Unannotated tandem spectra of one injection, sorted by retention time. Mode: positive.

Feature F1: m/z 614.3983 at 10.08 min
strong (>30%): 614.397
medium (5-30%): 590.057
weak (<5%): 157.119 389.244 570.713 589.712 590.389 590.727 595.376 611.902 612.150 612.401 612.643 612.736 612.897

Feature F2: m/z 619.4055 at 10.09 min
strong (>30%): 619.406
medium (5-30%): 477.978 539.995 558.007
weak (<5%): 117.052 331.947 393.963 413.966 415.965 455.975 457.976 475.986 539.933 599.386 599.723 600.058 616.384 616.637 616.889 617.119 617.367 617.408 617.498 617.624

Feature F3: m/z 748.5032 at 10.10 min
strong (>30%): 748.504
medium (5-30%): 744.835 745.171 745.504 745.838
weak (<5%): 157.119 746.172 746.500

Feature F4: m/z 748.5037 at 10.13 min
strong (>30%): 748.504
medium (5-30%): 744.834 745.169 745.504
weak (<5%): 157.120 745.837 746.170 746.497

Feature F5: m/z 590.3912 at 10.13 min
strong (>30%): 590.391
weak (<5%): 570.034 571.036 587.544 587.638 588.548

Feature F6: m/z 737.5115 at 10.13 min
strong (>30%): 157.120 735.982
medium (5-30%): 81.030 99.079 115.073 117.089 158.122 175.130 177.115 215.160 233.170 295.183 353.226 371.234 429.275 467.301 487.316 712.132 712.798 718.467 718.957 733.938 734.191 734.444 734.695 734.942 735.190 735.454

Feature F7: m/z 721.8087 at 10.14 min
strong (>30%): 719.483 721.809
medium (5-30%): 697.789 718.467 718.716 718.966 719.219 719.985
weak (<5%): 184.071 563.360 607.396 677.436 677.770 697.458 698.123 698.461 702.127 702.465 703.955 704.201 704.458 719.679 719.842 720.183

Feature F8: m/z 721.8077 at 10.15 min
strong (>30%): 719.481 721.811
medium (5-30%): 697.459 697.793 718.464 718.713 718.968 719.221 719.985
weak (<5%): 117.089 184.070 549.350 677.781 698.124 698.462 702.127 702.459 703.958 704.204 704.456 719.680 720.185

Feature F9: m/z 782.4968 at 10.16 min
strong (>30%): 748.504 749.006 749.508
medium (5-30%): 184.070 750.008
weak (<5%): 146.979 597.475 598.477 721.467 750.509 751.013 755.829 756.168 756.500 760.832 761.165 761.500 761.752 762.002 762.255 762.502 766.244 778.860 779.211 779.513 780.164 780.539 780.836

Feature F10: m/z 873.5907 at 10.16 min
strong (>30%): 873.592
weak (<5%): 117.089 175.130 186.121 233.170 818.876 819.206 819.876 836.559 837.060 837.560 843.565 844.063 844.568 845.071 852.897 853.227 853.563 853.900 854.236 870.530 871.069 871.319 871.574 871.830 872.075

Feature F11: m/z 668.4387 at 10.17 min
strong (>30%): 668.440
medium (5-30%): 648.421 648.755 664.898
weak (<5%): 226.950 389.246 643.425 648.086 649.090 649.431 656.680 665.144 665.401 665.668 665.912 666.418

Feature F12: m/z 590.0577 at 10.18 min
strong (>30%): 590.057 590.392
medium (5-30%): 589.386 589.720
weak (<5%): 588.714 589.048 589.911

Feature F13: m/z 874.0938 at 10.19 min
strong (>30%): 874.094
medium (5-30%): 872.584
weak (<5%): 117.090 175.130 836.551 837.058 837.560 843.560 844.068 852.895 853.228 853.565 853.896 854.233 871.325 871.573 872.077

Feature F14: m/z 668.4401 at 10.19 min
strong (>30%): 668.440
medium (5-30%): 648.086 648.422 648.754
weak (<5%): 117.091 175.133 226.947 389.247 621.411 644.099 649.091 664.898 665.149 665.400 665.635 665.920

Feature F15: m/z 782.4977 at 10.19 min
strong (>30%): 748.504 749.006 749.508
medium (5-30%): 184.070 750.009 756.168 756.500
weak (<5%): 146.980 597.475 721.464 750.511 751.005 755.834 756.834 760.828 761.166 761.499 761.751 762.002 762.252 762.504 766.248 766.491 779.199 779.505 780.172 780.525 780.843

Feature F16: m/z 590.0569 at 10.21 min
strong (>30%): 590.057 590.392
medium (5-30%): 589.385 589.720
weak (<5%): 588.715 589.046 590.246

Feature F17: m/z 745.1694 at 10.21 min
strong (>30%): 745.169
weak (<5%): 157.119 206.136 215.160 371.233 721.473 721.809 722.143 722.475 724.979 725.229 725.479 725.730 727.480 727.984 741.485 741.820 741.943 742.143 742.501 743.005 743.502

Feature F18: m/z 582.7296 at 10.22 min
strong (>30%): 115.073 117.089 175.129 313.191 331.204 371.234 380.239 389.243 409.257 438.280 447.285 467.303 487.317 496.322 505.328 525.342 554.368
medium (5-30%): 81.029 186.122 233.170 342.211 438.784 448.294 467.801 468.309 545.361 563.363

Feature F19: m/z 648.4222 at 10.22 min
strong (>30%): 648.422
medium (5-30%): 645.418 645.668 645.916 646.168 646.415 646.666
weak (<5%): 157.123 545.358 590.060 624.082 624.423 644.903 645.094 645.177 645.593 646.751 646.918

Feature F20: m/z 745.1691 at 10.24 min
strong (>30%): 745.169
weak (<5%): 117.088 157.119 721.475 721.810 722.144 722.476 724.978 725.226 725.476 725.731 725.973 727.481 727.985 741.144 741.485 741.818 741.947 742.153 742.493 743.000 743.497

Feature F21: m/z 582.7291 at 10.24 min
strong (>30%): 115.074 117.089 175.130 186.121 233.170 313.193 331.203 371.237 380.240 380.743 389.244 409.262 438.283 438.778 447.289 467.301 467.802 496.323 496.823 505.329 525.341 525.846 554.366 554.867
medium (5-30%): 157.100 409.763 410.266 429.284

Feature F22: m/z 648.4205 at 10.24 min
strong (>30%): 648.422
medium (5-30%): 645.417 645.668 645.917 646.168 646.415 646.662
weak (<5%): 157.120 313.195 590.390 624.079 624.410 624.747 628.755 629.075 645.173 645.500 645.562 646.096 646.737 646.902

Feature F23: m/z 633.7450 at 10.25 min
strong (>30%): 633.746
medium (5-30%): 226.947 631.481
weak (<5%): 158.962 590.054 590.392 590.727 609.406 609.745 610.076 630.421 630.904 631.159 631.398 631.625 631.879 632.086 632.132

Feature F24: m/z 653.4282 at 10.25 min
strong (>30%): 653.431
medium (5-30%): 633.411 633.748
weak (<5%): 226.947 634.082 634.415 634.661 634.911 635.163 635.403 649.755 649.914 650.419 650.642 650.791 651.419

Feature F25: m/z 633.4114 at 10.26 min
strong (>30%): 633.412
medium (5-30%): 226.948 631.480
weak (<5%): 158.961 375.244 590.056 590.397 609.398 609.740 610.071 629.741 630.082 630.471 630.898 631.153 631.393 631.630 631.876

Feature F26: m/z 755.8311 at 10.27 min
strong (>30%): 755.831
medium (5-30%): 184.070 731.814
weak (<5%): 707.470 709.465 718.462 718.713 720.494 720.997 725.472 731.476 732.148 732.483 732.811 735.983 736.150 736.229 736.484 736.821 738.450 752.222 752.457 752.700 752.958 753.197 753.461 753.719 754.154

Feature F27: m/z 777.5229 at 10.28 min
strong (>30%): 777.524
medium (5-30%): 755.832
weak (<5%): 157.119 184.070 748.499 755.495 756.166 756.501 756.834 761.499 761.751 762.002 762.253 774.477 774.724 774.840 774.973 775.183 775.505 775.841 776.009

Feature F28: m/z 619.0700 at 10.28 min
strong (>30%): 619.070
medium (5-30%): 539.999
weak (<5%): 117.089 157.116 331.949 351.955 393.963 415.963 455.982 475.983 477.982 558.005 590.055 590.389 616.903 617.141

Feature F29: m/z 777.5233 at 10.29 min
strong (>30%): 777.525
weak (<5%): 157.120 755.497 755.833 756.165 756.499 761.500 761.754 762.003 762.256 774.723 774.846 774.969 775.180 775.506 775.844 776.005

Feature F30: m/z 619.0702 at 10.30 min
strong (>30%): 619.070
medium (5-30%): 539.997
weak (<5%): 115.071 157.119 389.246 393.960 413.967 415.966 455.980 457.973 475.983 477.979 541.000 558.008 616.637 616.895

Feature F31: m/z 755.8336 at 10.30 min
strong (>30%): 755.833
medium (5-30%): 184.070 731.481 731.812
weak (<5%): 361.270 665.434 707.466 711.796 718.715 718.968 720.488 732.150 732.485 736.235 736.482 740.233 743.983 744.228 752.244 752.466 752.704 752.960 753.208 753.458 753.714 753.810 753.867 754.230

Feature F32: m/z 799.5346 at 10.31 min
strong (>30%): 799.537
medium (5-30%): 798.021
weak (<5%): 184.070 741.157 741.485 744.836 745.173 745.503 755.498 755.834 756.174 761.754 762.001 775.178 780.501 780.754 781.009 781.265 781.502 787.016 787.274 787.519 787.768 795.535 795.852 796.177 796.502 797.499

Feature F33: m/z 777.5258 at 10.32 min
strong (>30%): 777.526
weak (<5%): 157.120 755.500 755.833 756.168 756.502 774.844 775.182 775.514 775.847

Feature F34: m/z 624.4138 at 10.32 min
strong (>30%): 622.020 624.414
medium (5-30%): 539.997
weak (<5%): 393.968 413.965 415.967 455.979 475.986 477.979 540.993 558.008 604.059 604.399 604.733 605.070 621.409

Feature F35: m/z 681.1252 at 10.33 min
strong (>30%): 681.126
medium (5-30%): 677.439 677.773 678.108 678.440 678.776 678.909 679.157 679.413
weak (<5%): 157.120 668.408 677.711 677.947 678.204 679.485

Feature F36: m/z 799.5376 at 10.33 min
strong (>30%): 799.539
medium (5-30%): 798.028
weak (<5%): 740.822 741.160 744.834 745.171 745.508 755.498 755.833 761.757 762.002 774.845 775.182 775.517 780.510 780.761 781.009 787.013 787.270 787.512 787.774 795.523 795.862 796.199 796.493 796.743 797.239 797.507

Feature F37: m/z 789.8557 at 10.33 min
strong (>30%): 789.857
medium (5-30%): 787.019 787.271 787.519 787.773 788.022
weak (<5%): 184.069 649.514 741.159 741.492 744.836 745.173 745.503 745.837 763.851 764.182 765.504 765.837 770.170 770.502 776.264 786.018 786.139 786.500 786.819 787.160 788.192 788.271

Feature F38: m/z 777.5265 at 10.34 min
strong (>30%): 777.527
weak (<5%): 157.121 755.834 774.846 775.183 775.516 775.848

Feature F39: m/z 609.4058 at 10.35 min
strong (>30%): 609.406
weak (<5%): 589.388 590.059 590.397 590.726

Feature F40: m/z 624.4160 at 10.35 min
strong (>30%): 622.021 624.417
medium (5-30%): 539.999
weak (<5%): 393.964 413.973 455.983 475.989 477.983 540.999 558.009 604.064 604.399 604.738 621.409

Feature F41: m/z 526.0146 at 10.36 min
strong (>30%): 526.014
medium (5-30%): 523.594
weak (<5%): 129.989 157.123 158.961 252.872 511.991 512.337 522.589

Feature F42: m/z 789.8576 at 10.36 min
strong (>30%): 789.858
medium (5-30%): 787.021 787.271 787.520 787.774 788.023
weak (<5%): 740.822 741.160 741.495 744.837 745.174 745.506 745.836 763.511 763.843 764.187 764.521 765.498 769.755 770.000 770.511 776.267 786.014 786.233 786.510 787.146 788.189 788.274

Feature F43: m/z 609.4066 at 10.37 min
strong (>30%): 609.408
weak (<5%): 590.061

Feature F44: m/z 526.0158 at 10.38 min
strong (>30%): 526.016
weak (<5%): 184.887 252.875 320.860 522.589 523.589 524.339

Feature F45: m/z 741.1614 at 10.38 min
strong (>30%): 741.161
medium (5-30%): 716.805 717.143 737.703 737.950 738.200 738.455 738.702 739.493
weak (<5%): 117.090 380.244 389.246 409.259 438.282 447.291 467.307 467.806 496.324 505.328 525.346 554.372 717.475 724.976 725.233 725.483 737.457 737.498 738.954

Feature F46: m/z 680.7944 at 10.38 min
strong (>30%): 680.794
medium (5-30%): 658.107 658.440 677.449 677.778 678.112 678.448 678.905 679.161
weak (<5%): 117.089 157.119 609.744 658.772 660.182 660.432 660.682 660.933 677.705 677.951 678.199 678.684 678.781

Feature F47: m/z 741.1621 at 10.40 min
strong (>30%): 741.163
medium (5-30%): 717.142 725.237 737.950 738.203 738.453 738.708 739.494
weak (<5%): 117.090 186.123 380.245 409.264 438.284 447.288 467.305 467.805 496.328 496.828 525.342 716.806 717.478 724.980 725.486 725.736 737.463 737.702 738.959 739.204

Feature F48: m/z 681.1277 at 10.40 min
strong (>30%): 681.130
medium (5-30%): 658.112 658.443 677.780 678.109 678.444 678.920 679.164 679.418
weak (<5%): 658.779 659.109 660.685 660.931 677.448 677.687 677.953 678.200 678.692 678.782

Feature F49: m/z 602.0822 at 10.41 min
strong (>30%): 81.033 115.074 117.089 158.964 175.131 186.123 215.146 313.196 331.204 371.234 380.243 389.244 409.263 438.286 438.788 447.290 467.307 496.327 496.826 505.330 525.346 554.370 599.395 599.728 600.068 600.390
medium (5-30%): 157.102

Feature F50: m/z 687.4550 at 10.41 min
strong (>30%): 687.459
medium (5-30%): 667.435 667.775 668.113 670.939 671.190 671.439 684.451 685.448 685.700 685.950
weak (<5%): 663.436 663.771 668.451 668.779 671.696 671.937 672.191 684.706 684.946 685.199

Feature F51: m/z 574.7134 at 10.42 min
strong (>30%): 574.716
weak (<5%): 101.063 157.120 561.033 571.052 571.385 572.382 572.439 572.628 572.876

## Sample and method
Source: Mus musculus
Instrument: impact
Preparation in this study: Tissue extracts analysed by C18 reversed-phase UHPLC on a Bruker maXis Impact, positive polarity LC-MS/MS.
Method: C18 RP-UHPLC positive maXis Impact
Treatment: Candida colonization
Material: vagina
